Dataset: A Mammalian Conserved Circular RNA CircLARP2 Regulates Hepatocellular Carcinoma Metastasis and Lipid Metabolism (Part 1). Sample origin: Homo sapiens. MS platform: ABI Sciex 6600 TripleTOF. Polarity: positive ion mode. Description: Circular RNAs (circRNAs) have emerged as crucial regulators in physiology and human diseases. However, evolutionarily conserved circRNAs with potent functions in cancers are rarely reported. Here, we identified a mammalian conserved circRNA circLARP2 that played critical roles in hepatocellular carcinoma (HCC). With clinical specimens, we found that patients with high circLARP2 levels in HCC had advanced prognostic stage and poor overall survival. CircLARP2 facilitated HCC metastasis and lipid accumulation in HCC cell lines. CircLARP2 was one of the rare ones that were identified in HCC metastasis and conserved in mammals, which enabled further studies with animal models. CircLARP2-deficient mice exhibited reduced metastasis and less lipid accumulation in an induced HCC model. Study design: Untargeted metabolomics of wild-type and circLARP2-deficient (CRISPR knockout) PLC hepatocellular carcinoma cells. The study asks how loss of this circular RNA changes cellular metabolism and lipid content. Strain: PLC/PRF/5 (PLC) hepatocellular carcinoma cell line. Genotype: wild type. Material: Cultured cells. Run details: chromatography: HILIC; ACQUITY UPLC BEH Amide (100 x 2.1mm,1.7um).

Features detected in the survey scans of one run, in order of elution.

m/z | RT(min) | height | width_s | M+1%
1103.6577 | 8.86 | 2.1e6 | 5 | 57
1500.0972 | 8.86 | 2.1e6 | 7 | 88
629.5397 | 8.86 | 1.5e6 | 12 | -
787.5295 | 8.86 | 1.5e6 | 12 | -
1406.8110 | 8.86 | 1.5e6 | 6 | 70
1082.7284 | 8.86 | 1.4e6 | 5 | -
804.5497 | 8.87 | 5.8e6 | 16 | 57
573.4865 | 8.87 | 4.5e6 | 8 | 40
313.2729 | 8.87 | 3.4e6 | 30 | -
1462.0824 | 8.87 | 2.7e6 | 4 | 68
1488.0953 | 8.87 | 2.0e6 | 9 | 85
766.5320 | 8.89 | 1.3e7 | 16 | 49
611.5389 | 8.89 | 2.9e6 | 9 | 48
752.5790 | 8.89 | 1.6e6 | 9 | -
526.5183 | 8.89 | 1.5e6 | 9 | -
860.6080 | 8.90 | 3.9e6 | 8 | 45
900.6014 | 8.90 | 2.4e6 | 8 | 54
573.8987 | 8.90 | 1.4e6 | 13 | -
856.5836 | 8.91 | 4.7e6 | 7 | 54
785.5775 | 8.91 | 3.5e6 | 16 | -
878.6176 | 8.91 | 2.9e6 | 8 | 69
251.2000 | 8.91 | 2.2e6 | 38 | -
536.5024 | 8.91 | 2.2e6 | 8 | 40
282.2784 | 8.93 | 3.0e6 | 16 | 19
682.5599 | 8.93 | 2.5e6 | 8 | 51
662.4487 | 8.93 | 2.0e6 | 6 | -
264.2680 | 8.94 | 1.3e7 | 7 | 20
844.6148 | 8.94 | 5.0e6 | 8 | 50
1069.7336 | 8.94 | 4.5e6 | 7 | 57
502.4970 | 8.94 | 3.7e6 | 7 | 33
760.4848 | 8.94 | 1.9e6 | 8 | -
538.5186 | 8.94 | 1.6e6 | 11 | 55
777.6097 | 8.96 | 1.4e7 | 7 | 46
597.4864 | 8.96 | 1.0e7 | 8 | 44
776.5200 | 8.96 | 4.6e6 | 8 | 58
1062.6314 | 8.96 | 3.8e6 | 8 | 68
862.6224 | 8.96 | 3.8e6 | 8 | 53
563.5022 | 8.96 | 2.3e6 | 16 | -
1041.7025 | 8.96 | 2.1e6 | 6 | 75
677.5282 | 8.96 | 1.9e6 | 8 | -
799.5917 | 8.96 | 1.7e6 | 6 | -
635.5013 | 8.96 | 1.4e6 | 6 | -
1181.7484 | 8.96 | 1.4e6 | 6 | 90
814.5726 | 8.97 | 4.9e6 | 15 | 54
663.4522 | 8.97 | 2.0e6 | 31 | -
1210.8115 | 8.97 | 2.0e6 | 7 | 69
1238.8426 | 8.97 | 1.8e6 | 5 | 113
776.5562 | 9.00 | 1.9e7 | 8 | 45
714.5414 | 9.00 | 1.2e7 | 18 | -
691.5736 | 9.00 | 7.1e6 | 8 | 43
636.4941 | 9.00 | 6.8e6 | 7 | -
668.5448 | 9.00 | 4.6e6 | 6 | 49
858.5979 | 9.00 | 3.8e6 | 12 | 59
506.4925 | 9.00 | 3.0e6 | 6 | 29
798.5345 | 9.00 | 1.7e6 | 5 | -
339.2887 | 9.01 | 2.1e7 | 10 | 23
820.5810 | 9.01 | 1.0e7 | 8 | 46
752.5184 | 9.01 | 8.9e6 | 7 | 45
686.5550 | 9.01 | 3.2e6 | 7 | 50
709.5406 | 9.01 | 2.4e6 | 6 | -
810.5949 | 9.01 | 2.3e6 | 2 | 64
797.5276 | 9.03 | 1.9e6 | 6 | -
716.5560 | 9.04 | 1.6e7 | 11 | 37
715.5449 | 9.04 | 5.0e6 | 13 | -
844.5804 | 9.04 | 3.1e6 | 4 | 53
883.5290 | 9.04 | 3.0e6 | 4 | 46
933.5454 | 9.04 | 2.6e6 | 2 | -
556.5285 | 9.04 | 2.4e6 | 5 | -
786.4996 | 9.04 | 2.2e6 | 4 | -
615.5334 | 9.04 | 1.9e6 | 5 | -
728.5184 | 9.04 | 1.4e6 | 5 | -
623.5024 | 9.05 | 1.3e7 | 6 | 53
911.5621 | 9.05 | 8.3e6 | 4 | 66
736.5839 | 9.05 | 5.0e6 | 6 | 44
861.5454 | 9.05 | 4.8e6 | 6 | 56
844.5237 | 9.05 | 3.6e6 | 7 | 71
746.5118 | 9.05 | 3.3e6 | 4 | 63
637.4977 | 9.05 | 2.9e6 | 7 | -
534.4876 | 9.05 | 2.7e6 | 3 | -
760.5839 | 9.05 | 2.5e6 | 17 | -
906.6039 | 9.05 | 2.1e6 | 4 | -
956.6197 | 9.05 | 1.9e6 | 3 | -
878.5722 | 9.07 | 5.2e6 | 5 | 57
1537.1017 | 9.07 | 4.5e6 | 5 | -
1635.1095 | 9.07 | 2.3e6 | 4 | -
928.5876 | 9.08 | 9.3e6 | 6 | 47
750.5633 | 9.08 | 9.1e6 | 6 | 45
1550.1129 | 9.08 | 8.9e6 | 6 | 90
908.6137 | 9.08 | 5.3e6 | 7 | -
904.5908 | 9.08 | 5.2e6 | 5 | -
676.4902 | 9.08 | 2.3e6 | 5 | -
803.5764 | 9.10 | 4.9e6 | 7 | -
887.5616 | 9.10 | 3.1e6 | 10 | -
678.5393 | 9.10 | 2.4e6 | 6 | -
1570.1154 | 9.11 | 1.0e7 | 4 | 123
1562.1126 | 9.11 | 8.4e6 | 7 | 88
1588.1298 | 9.11 | 5.0e6 | 8 | 98
1531.1164 | 9.11 | 4.1e6 | 4 | 84
689.5291 | 9.11 | 2.9e6 | 12 | -
1565.1207 | 9.11 | 2.1e6 | 5 | -
1638.1453 | 9.12 | 1.6e7 | 5 | 112
1459.1193 | 9.12 | 5.7e6 | 6 | -
1447.1144 | 9.12 | 5.1e6 | 5 | 90
741.5274 | 9.12 | 5.0e6 | 12 | -
786.5359 | 9.12 | 2.0e6 | 7 | -
1467.1216 | 9.14 | 1.1e7 | 5 | 109
1460.1231 | 9.14 | 9.5e6 | 5 | 44
802.5725 | 9.14 | 6.5e6 | 8 | -
752.5572 | 9.14 | 4.1e6 | 5 | -
685.5627 | 9.15 | 2.1e7 | 8 | 44
676.5259 | 9.15 | 1.1e7 | 9 | -
1473.1347 | 9.15 | 8.5e6 | 4 | 56
1428.1192 | 9.15 | 8.0e6 | 5 | 57
1485.1287 | 9.15 | 5.3e6 | 9 | 103
1433.0955 | 9.15 | 4.6e6 | 9 | 80
1470.0897 | 9.17 | 5.8e6 | 6 | 81
1665.1613 | 9.17 | 5.6e6 | 9 | -
217.8758 | 9.17 | 3.8e6 | 7 | -
226.1197 | 9.17 | 3.7e6 | 17 | -
369.3509 | 9.17 | 3.4e6 | 12 | -
719.5400 | 9.22 | 1.5e7 | 8 | 27
778.5722 | 9.22 | 1.4e7 | 8 | 59
264.2680 | 9.23 | 1.3e7 | 7 | -
1489.0986 | 9.23 | 8.0e6 | 6 | 55
1496.1009 | 9.23 | 6.9e6 | 6 | 87
1664.1563 | 9.23 | 5.2e6 | 7 | -
1424.0648 | 9.23 | 4.0e6 | 4 | 73
1462.0782 | 9.23 | 4.0e6 | 7 | -
282.2785 | 9.23 | 2.7e6 | 7 | -
854.5685 | 9.24 | 1.0e7 | 8 | 45
721.5836 | 9.24 | 4.1e6 | 7 | -
744.4920 | 9.24 | 3.1e6 | 4 | -
884.6054 | 9.25 | 4.8e6 | 4 | -
740.5204 | 9.25 | 4.4e6 | 11 | -
715.5450 | 9.25 | 4.3e6 | 10 | -
785.5778 | 9.25 | 3.9e6 | 8 | -
844.6121 | 9.26 | 2.0e7 | 8 | 66
1488.0961 | 9.26 | 1.1e7 | 5 | -
821.5859 | 9.26 | 4.3e6 | 5 | -
502.4969 | 9.26 | 4.0e6 | 4 | -
1450.0786 | 9.26 | 3.6e6 | 9 | 138
1564.1302 | 9.28 | 1.5e7 | 5 | 125
804.5872 | 9.28 | 1.4e7 | 5 | 54
584.5602 | 9.28 | 8.2e6 | 5 | -
615.5325 | 9.28 | 5.1e6 | 7 | -
742.5711 | 9.28 | 4.4e6 | 8 | -
702.5071 | 9.28 | 3.9e6 | 8 | -
1472.0930 | 9.28 | 3.0e6 | 7 | -
1435.1205 | 9.29 | 1.8e7 | 6 | 80
702.5406 | 9.29 | 1.6e7 | 5 | -
740.5573 | 9.29 | 1.3e7 | 7 | 39
752.5201 | 9.29 | 5.9e6 | 5 | -
880.5873 | 9.30 | 1.1e7 | 5 | 50
863.5598 | 9.30 | 1.1e7 | 5 | 36
1569.0904 | 9.30 | 4.4e6 | 3 | 76
1498.1205 | 9.32 | 7.8e6 | 6 | 88
698.5541 | 9.32 | 6.9e6 | 6 | -
752.5571 | 9.32 | 6.4e6 | 5 | -
1476.0950 | 9.32 | 6.2e6 | 9 | 64
1503.1165 | 9.32 | 3.9e6 | 8 | -
341.3042 | 9.35 | 5.5e6 | 6 | -
1619.1086 | 9.37 | 2.1e7 | 5 | 76
932.6172 | 9.37 | 6.7e6 | 6 | -
1462.1335 | 9.38 | 4.2e6 | 6 | -
1524.1276 | 9.38 | 3.5e6 | 4 | -
653.5496 | 9.41 | 1.2e7 | 6 | 42
858.5987 | 9.41 | 5.0e6 | 24 | -
794.5934 | 9.42 | 5.5e6 | 8 | -
1646.1264 | 9.42 | 3.1e6 | 4 | -
1496.0665 | 9.42 | 1.5e7 | 7 | 107
492.4765 | 9.43 | 9.6e6 | 5 | 44
804.5498 | 9.43 | 3.7e6 | 3 | -
1564.1272 | 9.44 | 7.4e6 | 4 | 139
536.1648 | 9.45 | 4.5e6 | 5 | -
1546.0802 | 9.45 | 4.2e6 | 4 | -
1522.0830 | 9.45 | 2.1e7 | 6 | -
1591.1471 | 9.47 | 4.9e6 | 8 | -
625.5086 | 9.47 | 4.9e6 | 5 | -
762.5791 | 9.47 | 1.3e7 | 16 | -
217.8695 | 9.47 | 3.6e6 | 13 | -
641.5486 | 9.47 | 2.9e6 | 3 | -
705.5602 | 9.49 | 6.6e6 | 7 | -
703.5433 | 9.49 | 3.3e6 | 7 | -
364.2598 | 9.49 | 3.7e6 | 6 | -
1524.0917 | 9.50 | 8.8e6 | 5 | -
1521.0921 | 9.50 | 3.0e6 | 5 | -
1554.0535 | 9.50 | 2.8e6 | 4 | -
704.5560 | 9.50 | 1.6e7 | 12 | -
1480.0714 | 9.50 | 8.6e6 | 4 | 77
1590.1450 | 9.50 | 5.6e6 | 7 | -
1454.0563 | 9.50 | 5.2e6 | 5 | 92
1616.1590 | 9.50 | 3.3e6 | 4 | 138
830.5651 | 9.50 | 3.1e6 | 3 | -
1462.1242 | 9.50 | 2.7e6 | 6 | -
706.5660 | 9.50 | 2.2e6 | 4 | -
821.5864 | 9.51 | 8.2e6 | 4 | -
1550.1131 | 9.52 | 1.1e7 | 2 | 38
704.5820 | 9.52 | 5.2e6 | 8 | -
743.5766 | 9.52 | 4.5e6 | 8 | -
359.2569 | 9.52 | 3.8e6 | 5 | -
714.5414 | 9.54 | 1.7e7 | 6 | 45
581.4918 | 9.54 | 7.7e6 | 5 | 40
754.5719 | 9.54 | 7.5e6 | 7 | -
717.5587 | 9.54 | 3.1e6 | 6 | -
1598.1406 | 9.55 | 5.0e6 | 8 | -
664.4901 | 9.55 | 4.6e6 | 7 | -
756.5496 | 9.55 | 3.3e6 | 8 | -
631.5552 | 9.57 | 3.4e6 | 4 | -
730.5379 | 9.57 | 2.9e6 | 19 | -
907.6088 | 9.57 | 2.0e6 | 4 | -
788.5419 | 9.57 | 1.9e7 | 20 | 56
217.8690 | 9.57 | 3.3e6 | 15 | -
518.4923 | 9.59 | 2.1e7 | 5 | 33
1580.1401 | 9.59 | 1.4e7 | 4 | 97
717.5897 | 9.59 | 1.1e7 | 6 | 37
736.5852 | 9.59 | 1.1e7 | 12 | 43
730.5714 | 9.59 | 9.6e6 | 19 | -
812.5479 | 9.59 | 9.3e6 | 9 | 53
1599.1483 | 9.59 | 6.9e6 | 5 | -
1592.1593 | 9.59 | 6.2e6 | 13 | 92
1452.0996 | 9.59 | 5.5e6 | 7 | -
536.5030 | 9.59 | 5.2e6 | 5 | -
500.4822 | 9.59 | 2.5e6 | 3 | -
728.5566 | 9.60 | 4.2e6 | 18 | -
838.5584 | 9.61 | 1.6e7 | 11 | 63
780.5887 | 9.61 | 7.9e6 | 8 | -
262.2523 | 9.61 | 3.3e6 | 5 | -
859.6017 | 9.61 | 2.7e6 | 9 | -
1478.1146 | 9.62 | 1.5e7 | 6 | 83
781.5919 | 9.62 | 7.1e6 | 6 | -
1437.1334 | 9.62 | 5.9e6 | 4 | 81
1495.1473 | 9.62 | 5.2e6 | 5 | 87
1552.1444 | 9.62 | 3.7e6 | 5 | -
1510.1165 | 9.62 | 3.7e6 | 7 | 124
892.5872 | 9.62 | 2.9e6 | 8 | -
1463.1504 | 9.64 | 2.2e7 | 6 | 85
1520.1449 | 9.64 | 6.5e6 | 8 | -
282.2783 | 9.64 | 3.4e6 | 15 | -
1594.1665 | 9.64 | 2.8e6 | 17 | -
615.5336 | 9.65 | 1.8e7 | 8 | 41
264.2680 | 9.65 | 1.7e7 | 6 | 20
502.4974 | 9.65 | 6.6e6 | 7 | -
1606.1582 | 9.65 | 5.6e6 | 7 | 90
538.5178 | 9.65 | 3.6e6 | 6 | -
1538.1213 | 9.65 | 3.2e6 | 7 | -
663.4525 | 9.65 | 2.2e6 | 26 | -
740.5572 | 9.66 | 1.7e7 | 8 | 49
1489.1618 | 9.67 | 3.8e6 | 6 | -
1521.1678 | 9.67 | 3.0e6 | 4 | -
806.6036 | 9.67 | 1.9e6 | 8 | -
864.6385 | 9.69 | 5.0e6 | 6 | 71
727.5698 | 9.69 | 4.4e6 | 8 | -
1633.1736 | 9.69 | 2.9e6 | 5 | -
1448.0669 | 9.70 | 1.2e7 | 3 | -
863.5626 | 9.70 | 2.5e6 | 8 | -
806.5659 | 9.71 | 1.7e7 | 9 | -
710.5097 | 9.71 | 5.3e6 | 8 | 68
1600.1655 | 9.72 | 1.2e7 | 6 | 108
1380.0039 | 9.72 | 5.6e6 | 4 | 87
712.4862 | 9.72 | 4.9e6 | 6 | -
718.5640 | 9.72 | 3.9e6 | 4 | -
842.5670 | 9.72 | 3.2e6 | 5 | -
881.5936 | 9.72 | 2.6e6 | 6 | -
1536.1284 | 9.72 | 2.4e6 | 11 | -
864.5672 | 9.72 | 2.2e6 | 5 | -
1430.0200 | 9.74 | 1.2e7 | 5 | 71
1530.1478 | 9.74 | 6.4e6 | 8 | -
605.5401 | 9.74 | 4.7e6 | 9 | -
313.2729 | 9.74 | 4.5e6 | 7 | -
1507.1219 | 9.74 | 4.4e6 | 9 | -
280.2628 | 9.74 | 2.7e6 | 7 | -
1472.0691 | 9.74 | 2.2e6 | 8 | -
1524.1129 | 9.75 | 1.1e7 | 13 | 104
762.6021 | 9.75 | 9.0e6 | 7 | 42
1480.0316 | 9.75 | 8.6e6 | 4 | 81
1498.0830 | 9.75 | 8.2e6 | 6 | 106
1450.1098 | 9.75 | 6.1e6 | 7 | 37
1406.0244 | 9.75 | 4.6e6 | 7 | 75
1608.1673 | 9.75 | 3.1e6 | 7 | -
1474.1168 | 9.76 | 1.9e7 | 5 | 91
846.5988 | 9.76 | 1.8e7 | 8 | 54
807.5693 | 9.76 | 8.2e6 | 9 | -
788.5951 | 9.76 | 6.8e6 | 8 | -
778.5734 | 9.76 | 6.6e6 | 7 | 48
880.5888 | 9.76 | 4.4e6 | 7 | -
731.5762 | 9.76 | 3.9e6 | 21 | -
641.5487 | 9.76 | 2.6e6 | 7 | -
1448.1041 | 9.77 | 1.5e7 | 6 | -
702.5415 | 9.77 | 5.8e6 | 8 | 48
704.5792 | 9.77 | 4.8e6 | 13 | -
1577.1698 | 9.79 | 1.5e7 | 10 | 57
1456.0314 | 9.79 | 9.4e6 | 8 | 99
1483.1338 | 9.79 | 9.2e6 | 5 | 58
1552.1535 | 9.79 | 8.3e6 | 14 | 34
1584.1636 | 9.79 | 6.3e6 | 9 | 91
1380.0776 | 9.79 | 5.6e6 | 5 | 81
1437.1082 | 9.79 | 2.9e6 | 4 | -
251.2000 | 9.79 | 2.0e6 | 5 | -
1422.0848 | 9.80 | 4.4e6 | 8 | 98
712.5228 | 9.80 | 4.1e6 | 9 | -
802.5729 | 9.80 | 2.2e6 | 7 | 78
889.5779 | 9.81 | 6.6e6 | 9 | 58
1410.0866 | 9.81 | 6.2e6 | 5 | 73
814.5700 | 9.81 | 5.5e6 | 7 | 46
1478.1154 | 9.83 | 7.6e6 | 11 | 100
1432.0334 | 9.83 | 6.6e6 | 9 | 95
1506.0419 | 9.83 | 3.6e6 | 6 | -
1558.1162 | 9.83 | 2.8e6 | 6 | 129
1452.0984 | 9.83 | 2.8e6 | 7 | 116
1441.1000 | 9.83 | 2.6e6 | 4 | -
430.3794 | 9.83 | 2.6e6 | 5 | -
429.3718 | 9.83 | 1.4e6 | 7 | -
653.5493 | 9.84 | 1.0e7 | 8 | 50
906.6046 | 9.84 | 9.0e6 | 9 | 51
738.5031 | 9.84 | 5.0e6 | 8 | 40
1610.1844 | 9.84 | 3.9e6 | 5 | 118
1486.0841 | 9.84 | 3.6e6 | 5 | 115
1528.1337 | 9.84 | 2.8e6 | 8 | -
1467.1160 | 9.84 | 2.5e6 | 7 | -
1506.1351 | 9.85 | 6.4e6 | 18 | -
756.5877 | 9.85 | 3.4e6 | 9 | -
779.5403 | 9.85 | 3.0e6 | 7 | -
1482.0417 | 9.87 | 1.4e7 | 5 | 71
1532.0573 | 9.87 | 6.5e6 | 5 | 140
1603.1854 | 9.87 | 5.1e6 | 7 | -
591.5332 | 9.87 | 3.8e6 | 7 | -
755.5761 | 9.87 | 2.4e6 | 11 | -
1222.8477 | 9.88 | 1.2e7 | 4 | 93
1525.1263 | 9.88 | 8.2e6 | 9 | -
1436.0997 | 9.88 | 6.2e6 | 6 | 101
617.5491 | 9.88 | 4.0e6 | 6 | -
840.5871 | 9.88 | 3.8e6 | 5 | -
738.5385 | 9.89 | 5.5e6 | 7 | -
339.2888 | 9.89 | 3.7e6 | 9 | -
279.2314 | 9.89 | 1.8e6 | 6 | -
1500.1356 | 9.90 | 1.8e7 | 5 | 90
1504.1307 | 9.90 | 1.3e7 | 12 | 92
1432.1110 | 9.90 | 9.5e6 | 5 | 83
651.5333 | 9.90 | 8.6e6 | 8 | 51
736.5263 | 9.90 | 6.8e6 | 8 | -
1534.1488 | 9.90 | 6.8e6 | 5 | -
1466.1157 | 9.90 | 5.5e6 | 8 | -
1477.1323 | 9.90 | 4.0e6 | 6 | -
1536.1543 | 9.90 | 3.2e6 | 6 | -
1554.1483 | 9.90 | 3.1e6 | 9 | -
1482.1281 | 9.91 | 1.5e7 | 5 | 91
1551.1522 | 9.91 | 1.4e7 | 16 | -
705.5596 | 9.91 | 3.2e6 | 5 | -
1530.1460 | 9.93 | 2.1e7 | 7 | 102
1408.1061 | 9.93 | 4.3e6 | 6 | 134
1438.1192 | 9.94 | 1.2e7 | 7 | 94
1459.1239 | 9.94 | 4.5e6 | 10 | -
251.2000 | 9.94 | 2.5e6 | 9 | -
1515.0726 | 9.95 | 6.7e6 | 5 | -
771.5105 | 9.95 | 5.0e6 | 11 | -
641.5490 | 9.95 | 4.8e6 | 6 | 62
266.2836 | 9.97 | 8.8e6 | 6 | -
1558.1500 | 9.97 | 7.9e6 | 8 | 79
1464.0389 | 9.98 | 1.1e7 | 6 | 92
1508.1383 | 9.98 | 6.7e6 | 19 | 110
1458.1222 | 9.98 | 4.7e6 | 8 | -
1507.0891 | 9.98 | 3.2e6 | 9 | -
864.5705 | 9.98 | 2.0e6 | 6 | -
508.2816 | 9.99 | 1.8e7 | 8 | 29
770.5083 | 9.99 | 9.8e6 | 9 | -
1541.1109 | 9.99 | 7.0e6 | 6 | -
354.2785 | 9.99 | 3.5e6 | 8 | -
217.8678 | 9.99 | 2.9e6 | 17 | -
279.2678 | 9.99 | 2.9e6 | 4 | -
1556.1620 | 10.02 | 7.8e6 | 12 | -
778.5362 | 10.04 | 2.2e7 | 7 | 61
1522.0540 | 10.04 | 2.0e7 | 5 | 98
1518.1482 | 10.04 | 1.9e7 | 7 | 87
1520.0996 | 10.04 | 1.6e7 | 6 | 96
1564.1656 | 10.04 | 1.2e7 | 6 | 89
1490.0576 | 10.04 | 4.6e6 | 5 | 136
637.5170 | 10.05 | 6.2e6 | 6 | 47
506.4926 | 10.06 | 2.0e7 | 5 | 34
1544.1620 | 10.06 | 1.5e7 | 6 | 86
1488.1378 | 10.06 | 1.2e7 | 10 | 91
1465.1435 | 10.06 | 1.1e7 | 10 | 37
814.5595 | 10.06 | 1.0e7 | 9 | 54
1557.1631 | 10.06 | 7.8e6 | 10 | -
390.2760 | 10.06 | 7.7e6 | 7 | -
698.5106 | 10.06 | 7.6e6 | 6 | 34
524.5028 | 10.06 | 6.3e6 | 5 | -
804.5517 | 10.06 | 6.3e6 | 7 | -
1548.0784 | 10.06 | 5.8e6 | 5 | 142
1582.1741 | 10.06 | 3.8e6 | 9 | 104
1591.1838 | 10.06 | 3.7e6 | 4 | -
250.2525 | 10.06 | 3.1e6 | 4 | -
1567.1363 | 10.06 | 2.9e6 | 6 | -
488.4821 | 10.06 | 2.8e6 | 6 | -
707.5390 | 10.06 | 2.6e6 | 18 | -
653.5488 | 10.06 | 2.3e6 | 4 | -
1546.1159 | 10.07 | 8.5e6 | 7 | 112
1516.0679 | 10.07 | 6.0e6 | 3 | 104
796.5239 | 10.07 | 5.6e6 | 8 | -
1467.0914 | 10.07 | 3.1e6 | 11 | -
849.6163 | 10.09 | 3.7e6 | 11 | -
